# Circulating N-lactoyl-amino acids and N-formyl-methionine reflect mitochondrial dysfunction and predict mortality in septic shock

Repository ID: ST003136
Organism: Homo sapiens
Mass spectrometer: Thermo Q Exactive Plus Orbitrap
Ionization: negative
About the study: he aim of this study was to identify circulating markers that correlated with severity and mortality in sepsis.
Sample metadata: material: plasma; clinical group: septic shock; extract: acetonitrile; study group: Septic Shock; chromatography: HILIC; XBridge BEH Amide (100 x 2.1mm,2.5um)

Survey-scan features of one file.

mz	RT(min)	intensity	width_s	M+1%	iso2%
89.025	4.14	1.0e9	7	3	1
92.035	4.14	4.7e8	7	0	1
187.042	4.14	3.9e7	7	7	1
190.052	4.14	3.0e7	7	3	1
186.045	4.14	9.4e6	7	9	27
189.055	4.14	7.3e6	7	5	14
193.062	4.14	6.2e6	7	-	-
179.056	4.14	3.3e6	6	7	-
221.012	4.14	3.3e6	6	4	-
182.066	4.14	2.6e6	6	-	-
192.066	4.14	1.5e6	7	-	-
90.019	4.14	1.4e6	7	-	-
71.014	4.14	1.0e6	7	-	-
288.986	4.14	1.0e6	13	-	-
105.047	4.16	2.6e7	6	2	-
203.064	4.17	1.3e6	7	-	-
171.027	4.17	1.1e6	14	-	-
90.028	4.19	1.6e7	6	-	-
189.040	4.23	1.6e7	6	7	-
103.040	4.23	1.4e7	8	4	-
130.087	4.25	5.5e7	7	0	-
131.091	4.25	3.5e6	7	2	-
201.057	4.25	2.7e6	5	7	-
73.029	4.25	1.3e6	5	-	-
204.067	4.25	1.0e6	5	-	-
269.054	4.27	4.5e6	7	8	31
130.051	4.29	9.4e6	5	6	-
135.068	4.29	2.5e6	5	-	-
88.041	4.29	2.2e6	5	-	-
210.088	4.29	1.3e6	6	11	23
243.062	4.31	1.3e7	7	10	1
89.025	4.35	5.4e7	10	-	-
490.177	4.35	3.7e6	10	24	2
183.016	4.37	1.4e7	9	5	1
218.103	4.37	1.8e6	5	10	-
146.046	4.39	1.1e6	5	-	-
119.035	4.41	1.1e7	12	5	1
149.045	4.41	3.1e6	10	5	1
130.087	4.43	2.3e7	5	-	-
346.089	4.45	2.4e6	7	12	2
141.017	4.49	6.9e6	31	5	-
160.061	4.49	6.5e6	5	7	-
256.059	4.51	5.5e6	7	9	32
144.067	4.51	4.5e6	4	7	-
151.061	4.51	3.0e6	7	5	-
148.044	4.51	2.6e6	4	-	-
187.038	4.51	1.3e6	7	7	34
116.035	4.53	3.8e6	6	4	-
130.051	4.53	2.5e6	6	5	-
148.044	4.56	6.0e6	7	-	-
77.021	4.58	1.2e6	5	-	-
144.030	4.60	3.2e6	7	5	-
126.020	4.60	2.0e6	8	5	-
151.007	4.62	2.5e6	7	4	4
171.041	4.62	1.4e6	5	7	1
215.033	4.64	1.4e6	8	6	31
534.166	4.66	2.8e6	12	27	3
196.058	4.66	1.7e6	12	18	-
266.580	4.66	1.2e6	12	26	-
176.093	4.66	9.7e5	5	8	-
202.040	4.72	1.5e6	6	17	-
879.895	4.74	9.6e6	6	24	-
819.874	4.74	7.0e6	7	21	4
855.850	4.74	5.1e6	14	21	-
881.871	4.74	1.7e6	7	89	21
126.905	4.74	1.0e6	8	-	-
89.025	4.76	1.0e7	7	-	-
180.067	4.78	2.6e7	6	9	-
857.847	4.79	1.7e6	14	20	-
165.005	4.79	1.7e6	7	5	-
182.032	4.81	2.5e7	8	5	1
139.026	4.81	3.0e6	8	4	-
387.053	4.81	9.7e5	6	12	-
199.969	4.85	1.6e6	6	-	-
116.072	4.87	5.3e7	7	6	-
124.007	4.87	1.1e7	4	-	-
141.017	4.87	6.4e6	12	-	-
128.035	4.89	3.2e7	6	5	1
89.025	4.89	1.1e7	5	-	-
944.888	4.89	8.4e6	8	26	9
146.046	4.89	7.9e6	6	5	-
83.025	4.89	1.2e6	80	-	-
280.155	4.91	3.1e6	7	17	1
462.145	5.01	7.0e6	6	22	3
103.004	5.01	1.2e6	14	-	-
114.056	5.03	4.5e7	6	5	-
182.032	5.03	1.7e7	9	5	-
506.135	5.03	1.2e7	5	23	-
182.043	5.03	1.2e7	5	16	-
202.072	5.03	1.1e7	6	9	-
252.564	5.03	6.7e6	6	20	-
71.014	5.03	5.7e6	3	-	-
528.117	5.03	3.9e6	5	21	-
308.099	5.03	3.2e6	15	12	-
230.569	5.03	2.7e6	5	30	-
314.119	5.03	2.4e6	7	8	-
139.026	5.03	2.0e6	9	-	-
131.035	5.03	2.0e6	3	-	-
196.059	5.03	1.4e6	6	-	-
85.030	5.03	1.3e6	3	-	-
89.043	5.03	1.1e6	3	-	-
124.007	5.05	3.3e7	7	2	4
74.024	5.05	1.6e7	3	-	-
294.119	5.05	1.5e7	6	11	2
101.025	5.05	1.5e7	3	-	-
300.139	5.05	1.2e7	6	6	-
435.637	5.05	1.2e7	5	29	-
342.595	5.05	8.8e6	5	33	-
345.606	5.05	7.8e6	5	23	-
432.627	5.05	6.6e6	5	41	-
438.647	5.05	4.9e6	5	-	-
136.052	5.05	3.7e6	3	-	-
360.131	5.05	2.0e6	8	19	-
366.151	5.05	1.8e6	7	9	-
187.072	5.05	1.7e6	6	-	-
175.072	5.05	1.7e6	6	-	-
177.040	5.05	1.5e6	15	9	15
287.052	5.05	1.5e6	5	12	-
304.071	5.05	1.4e6	6	-	-
460.219	5.05	1.3e6	7	29	-
439.149	5.05	1.2e6	5	-	-
310.091	5.05	1.1e6	7	-	-
466.239	5.05	9.9e5	7	19	-
215.033	5.07	5.3e7	19	7	32
221.053	5.07	4.4e7	19	-	-
181.072	5.07	1.7e7	6	8	1
223.050	5.07	1.5e7	17	-	-
105.019	5.07	8.7e6	10	3	1
87.009	5.07	6.0e6	5	-	-
184.098	5.07	2.6e6	9	11	-
100.031	5.07	1.9e6	5	-	-
217.048	5.07	1.7e6	7	-	-
171.077	5.07	1.6e6	6	8	-
351.141	5.07	1.6e6	6	14	-
185.057	5.07	1.5e6	6	-	-
357.161	5.07	1.3e6	6	-	-
275.108	5.07	1.0e6	10	-	-
89.025	5.09	5.3e7	6	3	-
74.024	5.09	2.3e7	8	-	-
71.014	5.09	2.2e7	5	-	-
105.038	5.09	1.8e7	6	-	-
132.030	5.09	5.3e6	3	8	-
220.049	5.09	2.8e6	17	-	-
72.993	5.09	2.7e6	14	-	-
432.187	5.09	1.4e6	6	23	-
438.207	5.09	1.1e6	6	-	-
269.088	5.09	1.0e6	13	24	-
401.697	5.09	9.8e5	6	37	-
222.047	5.09	9.5e5	17	-	-
247.051	5.11	5.0e7	6	7	5
199.084	5.11	2.5e6	7	-	-
183.089	5.11	1.6e6	6	-	-
299.098	5.11	1.4e6	6	-	-
305.118	5.11	1.1e6	6	-	-
87.009	5.13	7.7e6	3	4	3
196.073	5.13	2.0e6	5	-	-
114.020	5.13	1.2e6	7	-	-
216.099	5.13	1.2e6	5	-	-
149.045	5.15	1.5e7	9	5	1
379.146	5.15	3.2e6	16	-	-
155.046	5.15	2.2e6	12	6	-
73.030	5.15	1.2e6	12	-	-
148.052	5.15	1.2e6	8	-	-
311.110	5.15	9.5e5	5	-	-
179.056	5.17	1.3e8	13	7	1
185.076	5.17	1.1e8	12	0	1
89.025	5.17	6.4e7	9	3	3
92.035	5.17	5.5e7	12	-	-
113.024	5.17	4.4e7	13	5	1
118.041	5.17	3.9e7	12	-	-
101.025	5.17	3.0e7	8	5	2
71.014	5.17	3.0e7	7	3	4
161.045	5.17	2.9e7	12	7	1
119.035	5.17	2.6e7	13	4	1
167.066	5.17	2.6e7	12	-	-
105.038	5.17	2.4e7	6	-	-
123.048	5.17	2.3e7	12	-	-
143.035	5.17	2.0e7	12	7	1
239.077	5.17	1.7e7	12	8	2
149.055	5.17	1.7e7	12	-	-
245.097	5.17	1.6e7	12	2	2
365.139	5.17	9.8e6	10	6	2
131.035	5.17	9.0e6	12	5	-
136.052	5.17	7.0e6	9	-	-
184.073	5.17	7.0e6	12	-	-
90.019	5.17	6.4e6	13	-	-
85.030	5.17	6.2e6	9	4	21
222.062	5.17	5.8e6	13	9	2
359.120	5.17	5.4e6	10	11	4
228.082	5.17	5.3e6	13	-	-
154.062	5.17	4.4e6	12	-	-
371.160	5.17	4.1e6	10	-	-
95.014	5.17	3.3e6	13	6	-
197.082	5.17	2.8e6	5	-	-
100.031	5.17	2.8e6	8	-	-
117.038	5.17	2.0e6	12	-	-
125.024	5.17	2.0e6	13	9	-
372.130	5.17	1.8e6	16	-	-
75.000	5.17	1.8e6	10	-	-
166.062	5.17	1.7e6	12	-	-
83.014	5.17	1.7e6	12	-	-
131.044	5.17	1.5e6	12	-	-
366.109	5.17	1.5e6	15	-	-
173.057	5.17	1.3e6	16	8	-
183.069	5.17	1.2e6	12	-	-
244.094	5.17	1.1e6	12	-	-
139.051	5.17	1.1e6	6	-	-
104.035	5.17	1.0e6	12	-	-
122.045	5.17	9.9e5	12	-	-
87.009	5.19	7.6e6	7	4	3
75.009	5.19	1.7e6	16	-	-
221.066	5.19	1.6e6	12	10	31
227.087	5.19	1.3e6	10	-	-
74.024	5.20	2.9e7	5	-	-
101.025	5.20	2.1e7	12	7	3
102.056	5.20	1.8e6	3	-	-
135.030	5.22	9.3e7	9	4	1
136.033	5.22	4.2e6	8	-	-
315.093	5.22	1.2e6	9	-	-
321.113	5.22	9.9e5	9	-	-
141.017	5.24	1.0e7	32	-	-
373.125	5.24	8.3e6	15	7	-
367.105	5.24	5.3e6	15	-	-
167.021	5.28	1.9e8	6	6	1
168.018	5.28	2.6e6	6	-	-
116.928	5.28	1.9e6	5	-	-
145.014	5.28	1.3e6	5	-	-
267.110	5.28	9.7e5	5	-	-
256.991	5.28	9.6e5	6	-	-
335.050	5.30	5.3e7	5	-	-
182.032	5.30	2.5e7	5	5	-
315.041	5.30	3.3e6	5	10	-
139.026	5.30	2.7e6	5	-	-
166.013	5.30	2.7e6	5	-	-
183.016	5.30	2.1e6	5	-	-
249.024	5.30	1.8e6	6	-	-
165.005	5.30	1.7e6	5	-	-
303.058	5.30	1.5e6	5	-	-
347.084	5.30	1.4e6	6	-	-
165.040	5.32	1.8e6	5	-	-
323.079	5.32	1.3e6	5	-	-
144.030	5.32	1.1e6	5	-	-
149.045	5.34	2.2e6	7	-	-
137.996	5.40	1.5e6	7	-	-
337.054	5.40	9.6e5	5	-	-
156.983	5.42	2.4e6	8	-	-
156.997	5.44	3.1e6	13	-	-
158.970	5.44	2.3e6	10	-	-
137.996	5.46	1.6e6	12	-	-
392.880	5.46	1.1e6	15	-	-
686.811	5.46	1.1e6	10	20	53
156.991	5.48	4.0e8	14	4	8
352.945	5.48	4.2e7	9	9	22
254.968	5.48	2.3e7	13	7	15
450.922	5.48	2.0e7	8	11	29
139.975	5.48	9.8e6	8	3	8
548.899	5.48	7.2e6	8	13	33
310.934	5.48	5.5e6	14	7	19
91.050	5.48	5.0e6	5	2	-
408.911	5.48	3.8e6	13	10	31
142.975	5.48	2.7e6	16	5	-
646.876	5.48	2.7e6	8	17	46
506.888	5.48	1.9e6	10	11	31
335.929	5.48	1.4e6	9	9	22
212.957	5.48	1.1e6	16	-	-
744.853	5.48	9.5e5	8	16	47
88.040	5.50	1.2e7	3	11	20
91.051	5.52	7.3e7	5	0	1
580.935	5.52	1.5e6	6	-	-
130.051	5.52	1.2e6	6	-	-
189.027	5.54	7.6e7	6	2	7
88.041	5.54	4.3e7	6	3	6
186.017	5.54	3.2e7	6	5	6
221.064	5.54	2.8e7	5	-	-
218.054	5.54	2.4e7	5	3	6
384.981	5.54	6.8e6	6	7	19
215.044	5.54	5.4e6	5	6	11
287.004	5.54	3.7e6	6	5	13
482.958	5.54	3.7e6	6	10	29
381.971	5.54	3.1e6	6	8	17
223.062	5.54	1.8e6	5	-	-
283.994	5.54	1.7e6	5	7	13
479.948	5.54	1.6e6	6	11	23
417.018	5.54	1.6e6	5	-	-
414.008	5.54	1.4e6	5	-	-
342.971	5.54	1.1e6	6	-	-
172.012	5.54	1.1e6	5	-	-
319.041	5.54	1.0e6	5	-	-
514.995	5.54	9.9e5	5	-	-
173.053	5.54	9.6e5	6	-	-
228.039	5.58	3.5e6	5	-	-
130.062	5.58	2.7e6	5	4	-
231.058	5.58	2.1e6	5	-	-
91.059	5.58	2.0e6	3	-	-
133.081	5.58	1.6e6	5	-	-
156.985	5.58	1.5e6	5	-	-
260.076	5.58	1.3e6	6	-	-
114.980	5.60	3.3e6	9	-	-
158.970	5.60	2.3e6	8	-	-
294.903	5.60	1.7e6	17	7	24
137.996	5.60	1.7e6	7	6	7
101.061	5.60	1.0e6	28	5	-
115.051	5.60	9.9e5	5	-	-
119.035	5.60	9.4e5	13	-	-
83.025	5.62	1.4e6	8	4	-
179.038	5.62	1.1e6	6	-	-
165.040	5.63	3.3e6	6	5	-
135.030	5.63	2.5e6	5	-	-
193.035	5.63	1.6e6	6	-	-
248.064	5.63	1.6e6	5	-	-
118.051	5.65	5.3e7	5	5	-
91.051	5.65	1.9e7	5	-	-
229.175	5.65	6.0e6	5	9	-
195.051	5.65	2.7e6	6	6	2
220.119	5.65	2.5e6	5	-	-
152.120	5.65	2.4e6	5	-	-
298.114	5.65	1.7e6	5	-	-
216.028	5.65	1.5e6	6	8	-
304.134	5.65	1.4e6	5	-	-
74.025	5.65	1.3e6	5	-	-
146.082	5.65	1.3e6	5	-	-
101.061	5.65	1.0e6	43	-	-
145.014	5.67	1.6e6	5	-	-
200.054	5.69	2.3e7	3	7	-
173.053	5.69	6.7e6	3	-	-
238.994	5.69	4.1e6	6	-	-
170.043	5.69	2.6e6	5	-	-
315.041	5.69	1.9e6	6	-	-
278.986	5.69	1.5e6	3	-	-
418.974	5.69	1.3e6	3	-	-
320.997	5.71	1.1e7	6	9	-
403.000	5.71	7.7e6	7	-	-
485.003	5.71	5.6e6	8	15	7
141.011	5.71	5.5e6	5	5	-
127.001	5.71	4.5e6	3	6	-
141.008	5.71	2.3e6	18	-	-
141.006	5.71	1.3e6	5	-	-
141.007	5.71	9.5e5	13	-	-
567.006	5.73	3.8e6	8	14	8
649.009	5.73	2.4e6	8	16	12
731.012	5.73	1.0e6	9	-	-
141.035	5.73	9.4e5	7	-	-
82.003	5.73	9.4e5	5	-	-
156.028	5.75	5.3e6	6	-	-
76.032	5.75	4.1e6	6	-	-
404.043	5.75	3.3e6	7	11	-
141.073	5.75	2.8e6	10	-	-
402.037	5.75	2.0e6	6	-	-
74.025	5.75	2.0e6	6	8	-
140.963	5.75	1.8e6	6	-	-
320.033	5.75	1.7e6	7	-	-
568.049	5.75	1.5e6	6	-	-
238.031	5.75	1.3e6	6	-	-
484.040	5.75	1.3e6	5	-	-
158.034	5.77	1.1e7	6	-	-
322.040	5.77	3.8e6	6	-	-
486.046	5.77	2.2e6	6	-	-
240.038	5.77	2.1e6	6	-	-
141.017	5.79	9.7e8	25	0	1
99.007	5.79	9.9e6	9	-	-
223.031	5.79	1.2e6	36	-	-
124.001	5.81	3.6e7	36	4	1
634.038	5.81	4.2e6	21	-	-
206.004	5.81	2.6e6	36	8	-
455.013	5.81	9.9e5	34	-	-
141.011	5.83	7.6e6	17	-	-
127.001	5.83	5.1e6	30	-	-
370.011	5.83	2.1e6	34	12	-
291.007	5.83	1.9e6	36	-	-
373.010	5.83	1.6e6	36	-	-
305.038	5.83	1.2e6	36	-	-
452.014	5.83	1.1e6	34	-	-
387.047	5.83	1.1e6	23	-	-
209.004	5.83	1.0e6	36	-	-
223.029	5.83	9.3e5	17	-	-
798.045	5.85	1.2e6	9	-	-
141.024	5.87	6.2e6	6	-	-
141.026	5.87	2.2e6	14	-	-
141.036	5.88	1.3e6	15	-	-
145.062	5.90	3.5e7	6	5	-
227.065	5.90	3.3e7	6	9	1
309.068	5.90	1.0e7	6	11	-
391.071	5.90	8.6e6	6	14	-
473.074	5.90	4.7e6	6	16	-
555.077	5.90	3.7e6	6	12	-
140.961	5.90	2.6e6	14	-	-
141.072	5.90	2.1e6	9	-	-
637.080	5.90	1.9e6	6	-	-
249.047	5.90	1.7e6	6	-	-
167.044	5.90	1.7e6	6	-	-
331.050	5.90	1.4e6	5	-	-
719.083	5.90	1.3e6	6	-	-
413.053	5.90	1.3e6	6	-	-
127.051	5.90	1.1e6	6	-	-
99.007	5.94	1.2e7	9	-	-
154.062	5.94	4.4e6	8	-	-
236.065	5.94	2.9e6	8	11	-
189.048	5.98	1.1e7	7	2	-
107.045	5.98	6.1e6	7	-	-
186.038	5.98	2.2e6	7	-	-
